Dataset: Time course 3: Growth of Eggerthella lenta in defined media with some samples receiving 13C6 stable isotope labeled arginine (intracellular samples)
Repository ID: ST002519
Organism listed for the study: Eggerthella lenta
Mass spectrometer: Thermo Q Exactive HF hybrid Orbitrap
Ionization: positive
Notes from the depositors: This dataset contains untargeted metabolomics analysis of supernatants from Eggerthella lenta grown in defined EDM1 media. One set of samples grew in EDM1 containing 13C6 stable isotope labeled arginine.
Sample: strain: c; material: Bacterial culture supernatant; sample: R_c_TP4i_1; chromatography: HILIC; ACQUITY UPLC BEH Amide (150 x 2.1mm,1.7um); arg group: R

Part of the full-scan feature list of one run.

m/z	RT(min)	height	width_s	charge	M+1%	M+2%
268.1396	4.06	4.2e4	10	-	-	-
109.0225	4.06	3.3e4	24	-	-	-
78.0422	4.07	5.7e4	9	-	-	-
99.0135	4.07	5.5e4	7	-	-	-
219.0480	4.07	4.4e4	6	-	-	-
196.9435	4.07	3.8e4	11	-	-	-
232.1131	4.07	3.4e4	9	-	-	-
212.1649	4.08	4.6e4	9	-	-	-
214.0703	4.10	2.7e5	13	-	-	-
196.1532	4.10	7.1e4	9	-	-	-
196.1442	4.11	4.8e4	6	-	-	-
184.1336	4.11	4.0e4	34	-	-	-
193.1424	4.11	3.4e4	7	-	-	-
225.2049	4.11	3.2e4	4	-	-	-
260.2589	4.12	1.0e5	15	-	-	-
140.9667	4.12	5.6e4	13	-	-	-
182.1654	4.12	4.6e4	12	-	-	-
404.3008	4.12	3.3e4	7	-	-	-
214.1474	4.13	2.8e5	13	1	14	-
142.0038	4.13	1.6e5	3	-	-	-
144.9887	4.13	6.0e4	15	-	-	-
217.0981	4.13	6.0e4	57	-	-	-
111.0554	4.13	4.5e4	58	-	-	-
132.0986	4.13	3.5e4	4	-	-	-
214.0297	4.14	2.1e5	5	-	-	-
196.1869	4.14	4.4e4	4	-	-	-
277.8602	4.14	4.0e4	9	-	-	-
115.0948	4.14	3.2e4	18	-	-	-
99.9692	4.14	4.1e4	5	-	-	-
227.2196	4.14	3.8e4	9	-	-	-
214.0356	4.16	2.1e5	7	-	-	-
215.1051	4.16	1.1e5	14	-	-	-
424.3633	4.16	3.4e4	14	-	-	-
198.2359	4.16	3.3e4	6	-	-	-
494.8122	4.16	5.3e4	40	-	-	-
213.9677	4.16	3.7e4	4	-	-	-
198.1338	4.16	3.6e4	61	-	-	-
214.1192	4.18	1.0e5	13	-	-	-
110.5219	4.18	4.3e4	33	-	-	-
370.2591	4.19	8.6e4	8	-	-	-
214.0504	4.19	5.5e4	6	-	-	-
462.1465	4.19	3.2e4	7	-	-	-
198.1767	4.20	2.5e5	3	-	-	-
141.9527	4.20	1.9e5	18	-	-	-
166.0978	4.20	1.4e5	67	-	-	-
239.1758	4.20	8.7e4	7	-	-	-
112.1122	4.20	7.9e4	29	-	-	-
182.9978	4.20	6.4e4	4	-	-	-
144.9885	4.20	6.0e4	11	-	-	-
140.9667	4.20	5.8e4	2	-	-	-
244.2633	4.20	5.7e4	9	-	-	-
117.0741	4.20	4.3e4	26	-	-	-
182.9942	4.21	1.8e5	64	-	-	-
197.1687	4.21	7.7e4	2	-	-	-
196.1520	4.21	6.5e4	6	-	-	-
184.5399	4.21	3.9e4	6	-	-	-
181.1335	4.21	3.3e4	10	-	-	-
217.0980	4.22	5.7e4	7	-	-	-
214.2115	4.22	4.0e4	5	-	-	-
343.2121	4.22	3.9e4	21	-	-	-
214.1501	4.22	2.1e5	6	-	-	-
214.1155	4.22	1.5e5	15	-	-	-
196.1203	4.22	7.3e4	15	-	-	-
223.0543	4.22	4.5e4	9	-	-	-
213.9757	4.22	4.1e4	18	-	-	-
122.9641	4.22	3.4e4	9	-	-	-
197.9800	4.22	3.3e4	13	-	-	-
371.3160	4.22	3.1e4	7	-	-	-
182.9756	4.23	1.8e5	9	-	-	-
182.9777	4.23	1.7e5	5	-	-	-
60.0576	4.23	4.8e4	14	-	-	-
198.1598	4.23	4.2e4	16	-	-	-
114.9353	4.23	3.5e4	11	-	-	-
233.1219	4.24	4.8e4	11	-	-	-
214.1439	4.25	2.0e5	5	-	-	-
328.2484	4.25	7.2e4	4	-	-	-
228.0081	4.25	5.3e4	3	-	-	-
219.0483	4.25	4.7e4	20	-	-	-
206.0669	4.25	4.0e4	9	-	-	-
337.1215	4.25	3.6e4	8	-	-	-
152.1071	4.25	3.3e4	13	-	-	-
165.1137	4.25	3.1e4	6	-	-	-
184.9896	4.27	9.0e4	9	-	-	-
97.9714	4.27	8.7e4	6	-	-	-
159.0267	4.27	4.9e4	41	-	-	-
228.2320	4.27	3.1e4	6	-	-	-
140.9667	4.28	6.7e4	5	-	-	-
201.9763	4.28	5.7e4	70	-	-	-
200.0742	4.28	4.6e4	8	-	-	-
258.8861	4.29	5.8e4	15	-	-	-
99.9692	4.29	4.4e4	6	-	-	-
144.1133	4.29	3.5e4	4	-	-	-
196.2221	4.29	6.2e4	9	-	-	-
183.9849	4.30	1.3e5	7	-	-	-
214.1192	4.30	8.6e4	5	-	-	-
97.9651	4.30	5.2e4	18	-	-	-
273.2536	4.30	4.5e4	9	-	-	-
218.0911	4.30	3.8e4	4	-	-	-
140.9667	4.31	6.8e4	4	-	-	-
99.0136	4.31	5.4e4	7	-	-	-
179.0643	4.31	4.6e4	26	-	-	-
196.1443	4.31	4.3e4	11	-	-	-
198.2365	4.31	3.6e4	6	-	-	-
60.0576	4.32	5.8e4	6	-	-	-
103.1312	4.32	4.5e4	31	-	-	-
214.0531	4.32	3.9e4	6	-	-	-
153.1024	4.32	3.4e4	8	-	-	-
214.0364	4.33	1.1e5	9	-	-	-
184.0641	4.33	4.3e4	4	-	-	-
212.1649	4.33	3.6e4	6	-	-	-
117.1104	4.33	3.6e4	16	-	-	-
112.0758	4.33	3.5e4	7	-	-	-
154.1227	4.34	3.4e4	11	-	-	-
214.0326	4.35	3.1e5	21	-	-	-
198.1769	4.35	2.6e5	10	-	-	-
141.9535	4.35	2.5e5	11	-	-	-
141.9525	4.35	2.2e5	24	-	-	-
214.1506	4.35	2.1e5	5	-	-	-
214.1249	4.35	7.2e4	10	-	-	-
181.1701	4.35	6.2e4	44	-	-	-
145.1053	4.35	5.5e4	30	-	-	-
248.8628	4.35	5.2e4	17	-	-	-
363.7898	4.35	4.6e4	10	-	-	-
218.0844	4.35	3.9e4	10	-	-	-
196.1615	4.36	2.2e5	16	-	-	-
184.9895	4.36	9.5e4	12	-	-	-
196.1560	4.36	9.3e4	14	-	-	-
144.9885	4.36	5.9e4	11	-	-	-
194.1181	4.36	5.5e4	45	-	-	-
256.1762	4.36	5.2e4	14	-	-	-
400.8221	4.36	5.0e4	38	-	-	-
99.9690	4.36	5.0e4	2	-	-	-
466.1765	4.36	4.2e4	4	-	-	-
336.3112	4.36	4.2e4	30	-	-	-
101.0711	4.36	3.7e4	65	-	-	-
121.0649	4.36	3.1e4	7	-	-	-
87.0934	4.37	4.0e4	5	-	-	-
213.2084	4.38	1.2e5	7	-	-	-
140.9668	4.38	7.3e4	6	-	-	-
90.0915	4.38	3.8e4	9	-	-	-
183.6824	4.38	3.5e4	11	-	-	-
437.7964	4.38	3.2e4	8	-	-	-
99.9691	4.39	4.0e4	2	-	-	-
200.0744	4.39	3.8e4	22	-	-	-
234.1153	4.40	4.8e4	15	-	-	-
183.9850	4.41	1.4e5	3	-	-	-
115.9642	4.41	1.1e5	15	-	-	-
214.9771	4.41	8.1e4	9	-	-	-
394.3527	4.41	5.0e4	111	-	-	-
182.9756	4.42	1.7e5	12	-	-	-
99.9689	4.42	5.1e4	9	-	-	-
74.1014	4.42	3.7e4	5	-	-	-
89.0791	4.42	3.6e4	3	-	-	-
96.9610	4.43	1.4e5	32	-	-	-
141.9887	4.43	7.5e4	15	-	-	-
104.1071	4.43	6.5e4	7	-	-	-
144.9889	4.43	6.3e4	4	-	-	-
196.1177	4.43	6.2e4	21	-	-	-
217.0980	4.43	5.5e4	15	-	-	-
98.0137	4.44	3.4e4	7	-	-	-
141.9291	4.45	5.6e4	6	-	-	-
139.0504	4.45	1.3e5	61	-	-	-
214.2047	4.45	4.9e4	11	-	-	-
119.9752	4.45	4.1e4	5	-	-	-
343.2120	4.45	3.9e4	6	-	-	-
100.0775	4.45	3.9e4	5	-	-	-
184.5399	4.45	3.6e4	13	-	-	-
182.1538	4.45	3.3e4	6	-	-	-
182.0220	4.45	3.2e4	3	-	-	-
100.9321	4.46	3.0e5	51	-	-	-
441.7884	4.46	1.3e5	7	2	62	-
237.2324	4.46	1.0e5	25	-	-	-
230.2477	4.46	7.8e4	41	-	-	-
118.9429	4.46	7.7e4	59	-	-	-
74.1085	4.46	7.2e4	7	-	-	-
196.2211	4.46	5.6e4	6	-	-	-
214.2105	4.46	5.1e4	9	-	-	-
168.9198	4.46	5.0e4	11	-	-	-
214.0507	4.46	5.0e4	6	-	-	-
140.1266	4.46	4.2e4	15	-	-	-
143.1544	4.46	4.1e4	5	-	-	-
184.1337	4.46	3.7e4	9	-	-	-
139.9926	4.46	3.6e4	10	-	-	-
196.9434	4.46	3.5e4	4	-	-	-
141.4835	4.46	3.1e4	8	-	-	-
182.9383	4.48	6.3e4	21	-	-	-
176.1438	4.48	3.9e4	16	-	-	-
314.2331	4.48	3.5e4	4	-	-	-
288.2899	4.48	3.5e4	16	-	-	-
99.0136	4.50	5.0e4	8	-	-	-
200.1848	4.50	3.8e4	5	-	-	-
142.4356	4.50	3.6e4	10	-	-	-
106.0500	4.50	3.2e4	3	-	-	-
141.9526	4.51	2.8e5	11	-	-	-
182.9763	4.51	2.3e5	11	-	-	-
89.9400	4.51	1.3e5	49	-	-	-
404.8165	4.51	6.0e4	32	-	-	-
144.9626	4.51	4.5e4	29	-	-	-
111.0554	4.51	4.2e4	23	-	-	-
181.1389	4.51	3.6e4	11	-	-	-
